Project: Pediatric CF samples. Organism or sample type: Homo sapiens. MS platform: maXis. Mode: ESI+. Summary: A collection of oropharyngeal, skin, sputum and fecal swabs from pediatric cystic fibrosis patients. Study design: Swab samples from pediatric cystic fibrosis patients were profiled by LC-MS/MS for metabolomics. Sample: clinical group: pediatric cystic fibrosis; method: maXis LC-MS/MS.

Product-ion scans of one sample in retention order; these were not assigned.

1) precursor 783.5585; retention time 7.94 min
355.2803 / 100%, 356.2821 / 19%, 451.2648 / 31%
452.2681 / 6%

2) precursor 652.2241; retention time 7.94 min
149.0568 / 4%, 337.1028 / 100%, 338.1056 / 27%
365.1338 / 16%, 366.1387 / 3%, 649.2062 / 24%
650.2074 / 20%

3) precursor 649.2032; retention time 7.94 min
149.0548 / 13%, 337.1032 / 100%, 338.1052 / 16%
365.1322 / 6%, 527.1678 / 4%, 647.4050 / 5%
649.2035 / 51%

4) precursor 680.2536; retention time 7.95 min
333.2992 / 4%, 337.1025 / 36%, 338.1064 / 7%
355.2785 / 3%, 365.1342 / 100%, 366.1361 / 22%
367.1375 / 4%, 677.4802 / 50%, 678.4826 / 27%

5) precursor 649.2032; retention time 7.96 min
149.0551 / 21%, 337.1024 / 100%, 338.1075 / 16%
365.1315 / 7%, 527.1694 / 5%, 649.2029 / 87%

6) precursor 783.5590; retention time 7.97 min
133.0797 / 4%, 309.1758 / 4%, 338.1055 / 3%
355.2802 / 100%, 356.2835 / 20%, 357.2810 / 5%
401.2052 / 4%, 419.2202 / 4%, 423.2396 / 3%
431.3154 / 3%, 445.2298 / 4%, 451.2631 / 36%
452.2735 / 4%, 493.2343 / 3%, 497.2708 / 41%
498.2750 / 10%, 779.5304 / 3%

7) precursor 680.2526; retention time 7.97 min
337.1038 / 51%, 338.1081 / 10%, 365.1347 / 100%
366.1380 / 20%, 677.4791 / 33%, 678.4843 / 18%

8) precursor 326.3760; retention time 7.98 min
107.0800 / 2%, 149.0590 / 2%, 184.2025 / 6%
186.2185 / 64%, 187.2227 / 4%, 326.3750 / 100%

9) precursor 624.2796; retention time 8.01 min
105.0294 / 17%, 133.0859 / 4%, 163.0724 / 100%
164.0765 / 19%, 311.2528 / 18%, 312.2576 / 3%
313.2603 / 3%, 325.1952 / 10%, 337.1025 / 96%
338.1066 / 19%, 411.3638 / 7%, 412.3612 / 4%
429.3704 / 9%

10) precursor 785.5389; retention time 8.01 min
184.0740 / 4%, 229.1367 / 3%, 283.1486 / 4%
323.2612 / 3%, 337.0953 / 6%, 355.2816 / 14%
356.2867 / 6%, 385.2245 / 3%, 445.2241 / 12%
451.2656 / 11%, 479.2525 / 3%, 494.2441 / 4%
497.2708 / 100%, 498.2701 / 17%, 499.2744 / 10%
783.4830 / 5%

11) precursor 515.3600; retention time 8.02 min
110.0830 / 2%, 157.9894 / 2%, 193.1548 / 2%
195.1010 / 2%, 221.1124 / 2%, 249.1443 / 2%
256.2324 / 2%, 269.2279 / 3%, 270.1386 / 2%
278.1747 / 2%, 287.1407 / 3%, 291.1820 / 2%
293.0170 / 3%, 311.2617 / 4%, 316.9401 / 3%
319.1435 / 2%, 324.3175 / 2%, 348.2322 / 4%
397.2681 / 3%, 413.2878 / 3%, 415.2820 / 2%
415.3123 / 2%, 450.2655 / 2%, 491.2115 / 2%
499.2013 / 3%, 512.3460 / 2%, 513.3535 / 18%
515.3589 / 100%

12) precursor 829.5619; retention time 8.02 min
127.1016 / 5%, 133.0863 / 7%, 184.0754 / 6%
213.0476 / 5%, 215.1214 / 5%, 227.1592 / 5%
233.0345 / 5%, 243.1180 / 7%, 248.0691 / 7%
249.0697 / 5%, 283.2315 / 5%, 284.2699 / 5%
292.6794 / 6%, 337.0972 / 10%, 345.8602 / 5%
351.1617 / 5%, 355.2823 / 100%, 356.2810 / 25%
371.2248 / 7%, 490.3284 / 5%, 497.2734 / 15%
513.2657 / 6%, 516.3706 / 6%, 538.2734 / 6%
559.2704 / 6%, 724.4398 / 5%, 774.5573 / 5%
827.5420 / 5%

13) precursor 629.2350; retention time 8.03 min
89.0571 / 3%, 133.0828 / 11%, 138.0900 / 1%
163.0758 / 2%, 177.1077 / 4%, 261.1069 / 25%
262.1100 / 2%, 287.0874 / 1%, 312.2543 / 2%
325.1971 / 6%, 329.2962 / 1%, 337.1054 / 5%
338.1069 / 6%, 339.1038 / 2%, 385.1626 / 2%
393.3491 / 1%, 409.1232 / 29%, 410.1288 / 4%
411.1341 / 2%, 411.3582 / 2%, 412.3646 / 1%
415.2526 / 3%, 429.3763 / 2%, 507.1967 / 11%
508.1989 / 3%, 509.2061 / 2%, 611.4729 / 2%
629.2335 / 100%

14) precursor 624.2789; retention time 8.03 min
105.0287 / 24%, 149.0564 / 3%, 163.0723 / 100%
164.0754 / 7%, 311.2520 / 12%, 325.1955 / 5%
337.1013 / 41%, 338.1057 / 5%

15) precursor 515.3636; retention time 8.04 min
107.0830 / 10%, 109.0984 / 6%, 139.0315 / 5%
145.0955 / 7%, 149.0913 / 6%, 151.0109 / 9%
169.0206 / 5%, 173.1408 / 7%, 176.1112 / 11%
221.1553 / 5%, 233.0710 / 6%, 265.1210 / 6%
265.1769 / 6%, 276.1698 / 5%, 323.0847 / 6%
331.1646 / 5%, 361.2337 / 6%, 399.2849 / 9%
401.2778 / 6%, 402.1725 / 5%, 439.2722 / 6%
452.2121 / 6%, 456.2874 / 6%, 483.3398 / 6%
500.2033 / 5%, 513.3114 / 7%, 513.3535 / 33%
515.3688 / 100%

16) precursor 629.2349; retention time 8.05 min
133.0822 / 5%, 163.0723 / 3%, 164.0766 / 3%
175.1014 / 2%, 177.1066 / 3%, 189.0112 / 4%
221.1404 / 2%, 243.0980 / 3%, 261.1064 / 46%
262.1100 / 8%, 287.0848 / 4%, 311.2516 / 2%
325.1933 / 3%, 337.1028 / 3%, 338.1036 / 3%
385.1555 / 2%, 395.3639 / 2%, 409.1241 / 37%
410.1290 / 13%, 410.1804 / 1%, 411.1367 / 2%
411.3597 / 2%, 415.2573 / 2%, 429.3711 / 1%
430.3682 / 2%, 507.1971 / 18%, 508.2009 / 5%
629.2328 / 100%

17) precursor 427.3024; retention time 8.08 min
83.0468 / 4%, 95.0404 / 4%, 105.0677 / 4%
107.0813 / 4%, 121.0601 / 6%, 121.0972 / 3%
122.0654 / 5%, 132.0995 / 3%, 149.0535 / 4%
163.0308 / 3%, 167.0658 / 18%, 179.0333 / 3%
189.1210 / 5%, 195.0617 / 13%, 197.0117 / 4%
200.0963 / 3%, 229.1945 / 5%, 239.1724 / 3%
255.2178 / 3%, 269.1628 / 5%, 293.2216 / 4%
296.2820 / 5%, 311.2940 / 12%, 321.1695 / 4%
340.3034 / 5%, 343.1902 / 3%, 425.3031 / 4%
427.3013 / 100%

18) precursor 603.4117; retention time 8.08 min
89.0548 / 15%, 99.1093 / 10%, 133.0830 / 17%
133.0984 / 12%, 135.0413 / 10%, 163.0731 / 16%
165.0840 / 9%, 169.0313 / 9%, 177.1072 / 10%
177.1312 / 10%, 185.1852 / 10%, 261.1022 / 34%
311.2584 / 11%, 337.1024 / 21%, 337.2995 / 9%
365.1359 / 100%, 366.1415 / 29%, 389.1574 / 14%
474.2316 / 9%, 477.2089 / 13%, 521.2348 / 14%
527.2995 / 9%, 594.8859 / 16%, 597.3716 / 15%
597.8911 / 10%, 601.4099 / 68%, 601.6729 / 14%
603.4029 / 42%

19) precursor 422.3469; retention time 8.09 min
109.0816 / 5%, 109.0951 / 5%, 124.0452 / 7%
133.0590 / 7%, 134.9831 / 5%, 137.1284 / 6%
147.1123 / 6%, 152.9936 / 16%, 169.0958 / 5%
171.0009 / 5%, 175.1323 / 5%, 180.9858 / 28%
190.0627 / 6%, 210.1408 / 5%, 243.1324 / 4%
247.0791 / 5%, 255.2308 / 100%, 256.2310 / 16%
267.0809 / 6%, 269.1275 / 5%, 297.1593 / 5%
331.2445 / 4%, 338.2099 / 5%, 339.1654 / 5%
365.1366 / 4%, 394.3555 / 7%

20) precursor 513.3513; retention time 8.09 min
109.0664 / 15%, 123.0777 / 17%, 129.0713 / 14%
149.0241 / 16%, 164.9244 / 14%, 165.0877 / 14%
171.1148 / 15%, 173.0713 / 16%, 177.1103 / 15%
184.1105 / 14%, 187.0587 / 14%, 187.1416 / 18%
203.0999 / 14%, 255.2285 / 35%, 256.2280 / 17%
261.1057 / 15%, 264.2852 / 15%, 374.2734 / 19%
386.3523 / 15%, 397.2797 / 21%, 398.2811 / 21%
399.2835 / 20%, 415.2746 / 21%, 430.3086 / 17%
483.3183 / 15%, 483.3480 / 24%, 511.3230 / 17%
513.3589 / 100%

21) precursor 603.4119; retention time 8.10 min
85.1110 / 11%, 91.0728 / 10%, 145.0865 / 11%
163.0709 / 18%, 169.0234 / 16%, 177.1048 / 16%
257.0838 / 14%, 261.1109 / 9%, 280.8381 / 13%
325.2024 / 9%, 327.1679 / 11%, 337.1059 / 20%
365.1311 / 100%, 366.1378 / 28%, 413.3737 / 12%
433.1908 / 20%, 457.3263 / 10%, 481.2448 / 10%
521.2302 / 15%, 527.2981 / 23%, 559.3956 / 9%
586.3765 / 10%, 597.3744 / 16%, 597.4187 / 12%
597.8635 / 17%, 600.4666 / 11%, 601.3314 / 13%
601.4035 / 44%

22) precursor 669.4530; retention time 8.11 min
89.0544 / 11%, 103.0722 / 11%, 117.0863 / 6%
133.0819 / 18%, 177.1073 / 21%, 197.2206 / 8%
219.1139 / 7%, 221.1369 / 7%, 325.1965 / 35%
325.2871 / 7%, 326.2062 / 6%, 337.1027 / 13%
353.0650 / 6%, 355.2812 / 33%, 356.2819 / 14%
360.6707 / 5%, 365.1346 / 100%, 366.1359 / 20%
415.2488 / 9%, 426.1933 / 6%, 459.2793 / 15%
499.1811 / 6%, 521.2345 / 6%, 653.2964 / 5%
655.4935 / 26%, 656.5024 / 8%, 663.4176 / 11%
666.3972 / 6%

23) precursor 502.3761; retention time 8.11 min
163.0705 / 2%, 174.0603 / 3%, 177.1059 / 2%
181.1261 / 3%, 183.0948 / 2%, 191.0968 / 2%
201.0203 / 2%, 207.1301 / 2%, 215.1735 / 3%
219.1663 / 3%, 227.0564 / 2%, 227.0896 / 2%
227.1233 / 2%, 256.0782 / 3%, 261.1084 / 7%
294.2474 / 3%, 297.0786 / 3%, 312.9532 / 2%
331.1729 / 4%, 345.2293 / 3%, 355.2280 / 2%
387.2091 / 2%, 403.2440 / 2%, 481.3592 / 2%
499.3690 / 44%, 500.3744 / 33%, 500.8468 / 2%
502.3767 / 100%

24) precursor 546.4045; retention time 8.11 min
95.0433 / 6%, 95.0768 / 7%, 107.0817 / 8%
133.0819 / 10%, 143.0894 / 6%, 163.0681 / 6%
167.0619 / 6%, 191.0284 / 5%, 231.0674 / 5%
231.0922 / 6%, 233.0776 / 20%, 236.1290 / 5%
261.1151 / 10%, 262.1849 / 6%, 297.1794 / 7%
313.2349 / 7%, 333.2747 / 5%, 337.1026 / 93%
338.1035 / 20%, 338.1505 / 7%, 373.2357 / 5%
385.1855 / 5%, 407.2106 / 6%, 415.2788 / 9%
456.2758 / 5%, 469.2730 / 6%, 485.3390 / 9%
546.4021 / 100%

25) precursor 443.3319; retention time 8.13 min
81.0684 / 6%, 95.0456 / 10%, 109.0245 / 12%
121.0589 / 16%, 125.0900 / 13%, 145.1024 / 8%
151.0720 / 24%, 152.9892 / 7%, 153.0665 / 6%
153.0911 / 6%, 153.1356 / 6%, 158.1128 / 5%
161.1303 / 6%, 167.0670 / 21%, 173.1004 / 9%
174.1033 / 6%, 179.0665 / 25%, 189.1603 / 6%
195.0651 / 18%, 197.0773 / 33%, 207.0583 / 7%
225.0691 / 20%, 241.0691 / 11%, 253.1396 / 8%
315.0934 / 9%, 333.2502 / 6%, 355.3110 / 7%
443.3310 / 100%

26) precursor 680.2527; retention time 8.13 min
337.1029 / 46%, 338.1051 / 11%, 365.1337 / 100%
366.1353 / 26%, 677.2326 / 3%, 677.4808 / 4%

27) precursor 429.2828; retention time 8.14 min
91.0564 / 6%, 93.0640 / 8%, 105.0652 / 5%
107.0453 / 8%, 107.0827 / 8%, 119.0818 / 6%
121.0575 / 6%, 121.0999 / 5%, 123.0771 / 15%
125.0561 / 19%, 125.0905 / 51%, 126.0950 / 7%
133.0635 / 13%, 135.0738 / 16%, 137.0547 / 8%
151.0713 / 100%, 152.0765 / 11%, 159.1128 / 7%
165.0493 / 8%, 179.0674 / 80%, 185.1295 / 11%
197.0783 / 44%, 207.0621 / 27%, 225.0724 / 52%
226.0731 / 6%, 311.2928 / 38%, 312.2926 / 7%
427.3162 / 9%

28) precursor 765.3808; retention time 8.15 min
337.1041 / 16%, 451.2643 / 100%, 452.2694 / 23%

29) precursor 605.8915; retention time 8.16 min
117.0874 / 29%, 133.0818 / 49%, 135.0936 / 15%
141.1615 / 16%, 166.0867 / 18%, 175.1315 / 16%
177.1075 / 16%, 207.1306 / 11%, 221.1388 / 13%
233.1683 / 12%, 261.1028 / 16%, 295.1063 / 11%
303.2074 / 11%, 311.2563 / 32%, 345.1305 / 16%
364.1992 / 13%, 365.1310 / 100%, 366.1406 / 34%
389.1622 / 12%, 395.3599 / 22%, 407.3719 / 12%
433.1862 / 14%, 455.1674 / 16%, 527.8000 / 12%
565.2552 / 13%, 586.8860 / 17%, 597.3784 / 36%
603.4120 / 25%

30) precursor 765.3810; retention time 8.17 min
337.1020 / 34%, 338.1053 / 4%, 451.2648 / 100%
452.2692 / 23%, 453.2679 / 4%

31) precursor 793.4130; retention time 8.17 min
119.0824 / 4%, 133.0881 / 3%, 221.1213 / 3%
283.2669 / 4%, 337.1017 / 15%, 347.3085 / 5%
356.2116 / 4%, 365.1332 / 70%, 365.1999 / 3%
366.1347 / 16%, 369.2946 / 7%, 451.1976 / 4%
451.2637 / 100%, 452.2651 / 28%, 453.2664 / 6%
454.2764 / 4%, 477.2539 / 4%, 478.2540 / 3%
479.2549 / 6%, 481.2596 / 4%, 636.3687 / 4%
775.5320 / 7%, 776.5302 / 4%, 791.4592 / 4%

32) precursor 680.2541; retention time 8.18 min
337.1024 / 49%, 338.1073 / 12%, 365.1343 / 100%
366.1376 / 19%, 367.1424 / 4%

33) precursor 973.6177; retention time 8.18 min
89.0576 / 7%, 117.0853 / 11%, 145.0647 / 5%
229.2170 / 5%, 265.1284 / 6%, 278.2183 / 5%
345.1209 / 6%, 365.1237 / 5%, 395.3656 / 6%
420.9584 / 6%, 444.2109 / 4%, 451.2572 / 8%
473.0055 / 5%, 499.3694 / 5%, 499.3952 / 5%
543.3293 / 5%, 545.3428 / 6%, 560.7604 / 7%
577.4005 / 5%, 632.3318 / 5%, 644.0730 / 5%
645.9561 / 4%, 797.4338 / 4%, 952.6371 / 12%
953.6711 / 8%, 969.6093 / 8%, 970.4796 / 9%
973.6166 / 100%

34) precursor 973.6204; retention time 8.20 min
133.0842 / 6%, 147.1147 / 6%, 177.1119 / 6%
178.1087 / 5%, 221.1329 / 7%, 262.8876 / 6%
325.1219 / 10%, 365.1399 / 7%, 467.2681 / 9%
467.3117 / 6%, 479.3449 / 11%, 497.3051 / 6%
498.9178 / 7%, 499.3775 / 10%, 500.3798 / 6%
501.3553 / 5%, 506.3551 / 6%, 537.7140 / 6%
602.0800 / 7%, 607.2734 / 6%, 631.4360 / 6%
660.3569 / 9%, 708.6456 / 6%, 763.0031 / 6%
835.4190 / 5%, 871.7309 / 6%, 952.6519 / 13%
973.6196 / 100%

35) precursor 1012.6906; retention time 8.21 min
141.1615 / 9%, 221.1417 / 12%, 273.2401 / 11%
309.2198 / 14%, 412.2282 / 11%, 413.3056 / 9%
417.2970 / 10%, 436.7929 / 13%, 443.3030 / 9%
452.7386 / 10%, 479.2483 / 12%, 506.3494 / 9%
515.3645 / 9%, 531.2637 / 11%, 532.9302 / 10%
591.0960 / 9%, 591.3371 / 10%, 592.3563 / 10%
661.3942 / 13%, 670.4406 / 9%, 697.8389 / 12%
801.3565 / 12%, 858.5444 / 10%, 995.6630 / 100%
996.6677 / 57%, 997.6769 / 12%, 1009.6745 / 12%
1012.6907 / 10%

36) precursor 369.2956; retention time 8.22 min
100.9853 / 7%, 160.0400 / 9%, 174.1353 / 6%
175.1096 / 11%, 179.1090 / 6%, 209.1293 / 7%
233.0779 / 10%, 244.8984 / 9%, 254.2753 / 7%
300.1898 / 6%, 313.2994 / 7%, 353.1601 / 7%
369.2969 / 100%

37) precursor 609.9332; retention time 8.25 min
106.0302 / 19%, 117.0855 / 38%, 133.0829 / 29%
149.0541 / 26%, 161.1223 / 24%, 165.1254 / 19%
175.1267 / 83%, 192.1841 / 21%, 201.1282 / 18%
215.1754 / 27%, 229.1543 / 18%, 233.1739 / 46%
325.1935 / 22%, 331.1504 / 19%, 332.2480 / 23%
337.1019 / 100%, 371.2375 / 20%, 372.2421 / 22%
389.2537 / 24%, 395.3726 / 43%, 396.3696 / 32%
411.3629 / 60%, 429.3812 / 27%, 495.3491 / 23%
505.3275 / 26%, 510.4330 / 18%, 553.2803 / 21%
608.3634 / 69%

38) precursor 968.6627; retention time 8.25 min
89.0574 / 9%, 117.0896 / 12%, 133.0808 / 9%
149.0668 / 8%, 161.1026 / 8%, 176.0962 / 8%
177.1068 / 14%, 221.1370 / 8%, 229.2143 / 23%
245.1328 / 8%, 273.2415 / 9%, 274.2419 / 12%
290.1810 / 8%, 365.1349 / 11%, 411.3627 / 9%
459.2723 / 8%, 460.2743 / 10%, 470.2464 / 9%
473.2972 / 8%, 499.3734 / 8%, 513.3445 / 8%
540.2580 / 8%, 703.2908 / 8%, 792.0493 / 9%
839.0067 / 8%, 951.6461 / 100%, 952.6415 / 50%
953.6401 / 16%

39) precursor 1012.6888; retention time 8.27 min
86.0882 / 11%, 141.1614 / 8%, 142.1609 / 12%
175.1239 / 8%, 221.1276 / 19%, 229.2141 / 18%
232.1147 / 9%, 247.1392 / 9%, 269.1441 / 12%
273.2419 / 11%, 326.2300 / 10%, 365.3281 / 10%
411.3651 / 12%, 434.1959 / 9%, 459.2701 / 10%
469.2375 / 9%, 499.3741 / 9%, 500.3859 / 10%
571.3018 / 10%, 579.0490 / 11%, 614.0182 / 9%
671.3461 / 11%, 995.6688 / 100%, 996.6749 / 90%
997.6841 / 20%, 998.6608 / 20%, 1009.4798 / 10%
1010.5746 / 15%

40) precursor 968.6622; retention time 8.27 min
117.0896 / 7%, 131.0679 / 7%, 133.0827 / 22%
141.1573 / 8%, 185.1938 / 10%, 229.2144 / 6%
263.1376 / 7%, 271.0948 / 5%, 273.2368 / 17%
309.2879 / 6%, 349.2329 / 5%, 412.3680 / 11%
459.2821 / 7%, 495.2535 / 6%, 503.2901 / 9%
526.3407 / 5%, 547.3520 / 11%, 591.3387 / 6%
592.3764 / 6%, 599.6436 / 5%, 643.3864 / 6%
672.8885 / 7%, 741.9999 / 5%, 951.6360 / 100%
952.6368 / 45%, 953.6474 / 16%, 954.6494 / 6%
965.5950 / 6%

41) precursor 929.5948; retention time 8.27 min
133.0846 / 10%, 177.1045 / 4%, 189.0879 / 4%
207.1022 / 4%, 221.1478 / 4%, 273.2360 / 3%
307.1616 / 4%, 336.2291 / 3%, 337.1037 / 24%
338.1036 / 5%, 341.1958 / 4%, 401.2848 / 5%
475.7389 / 5%, 480.2569 / 4%, 499.1966 / 3%
520.3082 / 4%, 542.2599 / 4%, 547.3265 / 4%
651.2813 / 3%, 655.3541 / 4%, 735.5687 / 5%
867.4197 / 4%, 908.6122 / 10%, 909.6141 / 5%
927.4471 / 10%, 927.5629 / 6%, 927.9510 / 4%
929.5967 / 100%

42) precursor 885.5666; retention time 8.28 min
99.1134 / 6%, 131.0433 / 4%, 133.0850 / 4%
171.0976 / 5%, 184.0637 / 4%, 226.9510 / 7%
274.2534 / 4%, 291.2260 / 6%, 313.1788 / 4%
321.2797 / 4%, 365.0895 / 4%, 373.1341 / 4%
377.4487 / 5%, 411.3563 / 12%, 413.3134 / 6%
423.2371 / 4%, 424.3752 / 4%, 431.2227 / 5%
471.3033 / 7%, 482.3705 / 4%, 509.3540 / 4%
537.5802 / 4%, 551.2731 / 4%, 557.3614 / 5%
661.3168 / 4%, 691.0593 / 4%, 864.5925 / 7%
885.5630 / 100%

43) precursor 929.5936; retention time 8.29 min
133.0830 / 8%, 143.1042 / 3%, 149.0588 / 3%
163.0687 / 3%, 177.1051 / 5%, 181.1070 / 3%
227.1230 / 4%, 229.2110 / 4%, 251.1275 / 4%
283.1689 / 4%, 337.1037 / 28%, 338.1067 / 5%
360.9359 / 3%, 415.2534 / 3%, 429.3753 / 4%
437.2773 / 3%, 499.3889 / 3%, 551.3022 / 3%
591.4329 / 4%, 602.2689 / 3%, 621.4216 / 3%
716.3489 / 4%, 825.3511 / 3%, 908.6194 / 10%
909.6354 / 8%, 927.4577 / 7%, 927.5570 / 3%
929.5920 / 100%

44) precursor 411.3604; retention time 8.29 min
95.0791 / 15%, 105.0644 / 20%, 107.0881 / 17%
118.0703 / 33%, 134.1006 / 19%, 135.1131 / 31%
144.0739 / 26%, 145.1021 / 25%, 147.1220 / 47%
159.1175 / 22%, 163.1117 / 23%, 165.0900 / 18%
167.1082 / 15%, 171.1225 / 22%, 185.1630 / 20%
192.8804 / 15%, 211.1996 / 17%, 253.1790 / 15%
289.1204 / 17%, 315.1806 / 21%, 335.1919 / 26%
353.2510 / 18%, 358.8820 / 24%, 394.3781 / 20%
409.2613 / 28%, 411.3649 / 100%

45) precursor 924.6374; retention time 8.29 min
229.2117 / 4%, 337.0992 / 5%, 907.6138 / 25%
908.6133 / 5%, 922.0110 / 100%, 923.0135 / 31%

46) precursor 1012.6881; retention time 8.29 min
141.1588 / 12%, 146.0762 / 7%, 157.0991 / 7%
161.1143 / 7%, 169.0197 / 8%, 177.1099 / 15%
219.1172 / 7%, 273.2372 / 7%, 274.2362 / 10%
297.1584 / 6%, 327.1939 / 9%, 355.1741 / 6%
383.2208 / 7%, 411.3651 / 14%, 421.2322 / 6%
434.2656 / 7%, 499.3745 / 9%, 507.2356 / 7%
509.9046 / 8%, 538.2698 / 10%, 547.3268 / 8%
591.3436 / 7%, 757.5770 / 8%, 827.6046 / 7%
995.5754 / 8%, 995.6594 / 100%, 996.6653 / 64%
997.6767 / 24%

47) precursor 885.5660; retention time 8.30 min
141.1612 / 6%, 143.0794 / 3%, 158.9571 / 5%
171.1047 / 4%, 189.1131 / 3%, 200.1416 / 4%
211.1151 / 4%, 253.0395 / 3%, 277.2130 / 3%
323.0878 / 4%, 377.1974 / 3%, 411.3663 / 5%
423.2606 / 4%, 445.3103 / 4%, 452.9213 / 4%
527.3200 / 3%, 545.3691 / 3%, 556.3908 / 3%
569.3686 / 3%, 577.3849 / 4%, 625.4340 / 4%
809.4279 / 3%, 824.5538 / 4%, 864.5918 / 4%
865.5837 / 5%, 881.5670 / 3%, 883.6004 / 3%
885.5701 / 100%

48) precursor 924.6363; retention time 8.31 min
133.0806 / 4%, 177.1109 / 5%, 221.1376 / 4%
337.1029 / 7%, 907.6096 / 23%, 908.6113 / 7%
922.0087 / 100%, 923.0170 / 26%

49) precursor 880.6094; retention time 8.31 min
111.0708 / 7%, 151.1069 / 6%, 177.1059 / 7%
185.1856 / 15%, 273.2382 / 9%, 274.2544 / 13%
297.7443 / 7%, 309.2695 / 9%, 312.1912 / 7%
339.1267 / 7%, 363.1454 / 6%, 414.2032 / 8%
449.3059 / 7%, 524.0848 / 8%, 537.3005 / 15%
556.9626 / 6%, 591.3585 / 7%, 635.3851 / 8%
655.4252 / 8%, 667.4346 / 6%, 780.5178 / 7%
786.5311 / 7%, 863.5904 / 100%, 864.5862 / 39%
865.5750 / 18%, 866.5765 / 8%, 877.4794 / 6%
877.5770 / 10%

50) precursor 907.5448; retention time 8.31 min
95.0430 / 7%, 133.0863 / 5%, 145.0660 / 4%
149.0540 / 4%, 167.0662 / 5%, 169.0506 / 4%
177.1046 / 6%, 184.0738 / 4%, 231.2030 / 4%
290.0995 / 4%, 354.2182 / 5%, 365.1436 / 7%
407.2618 / 5%, 411.3652 / 18%, 412.3558 / 7%
434.7340 / 4%, 434.8273 / 5%, 479.3137 / 4%
521.2146 / 6%, 591.3228 / 4%, 592.3118 / 4%
595.2575 / 4%, 649.3672 / 4%, 817.5322 / 4%
903.5400 / 5%, 905.4616 / 4%, 905.5098 / 5%
907.5466 / 100%

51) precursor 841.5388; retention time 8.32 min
129.0726 / 4%, 165.0853 / 4%, 227.1265 / 4%
253.1705 / 4%, 266.1606 / 4%, 306.8431 / 4%
323.0875 / 5%, 337.0971 / 6%, 366.1314 / 7%
367.3701 / 6%, 386.2388 / 4%, 413.3302 / 5%
434.2485 / 4%, 481.0870 / 4%, 489.3372 / 7%
495.2506 / 6%, 499.3593 / 7%, 529.3369 / 7%
533.3732 / 5%, 595.3430 / 5%, 697.4529 / 4%
726.3391 / 5%, 755.5113 / 5%, 775.4723 / 8%
820.5615 / 7%, 821.5522 / 5%, 839.5586 / 7%
841.5436 / 100%
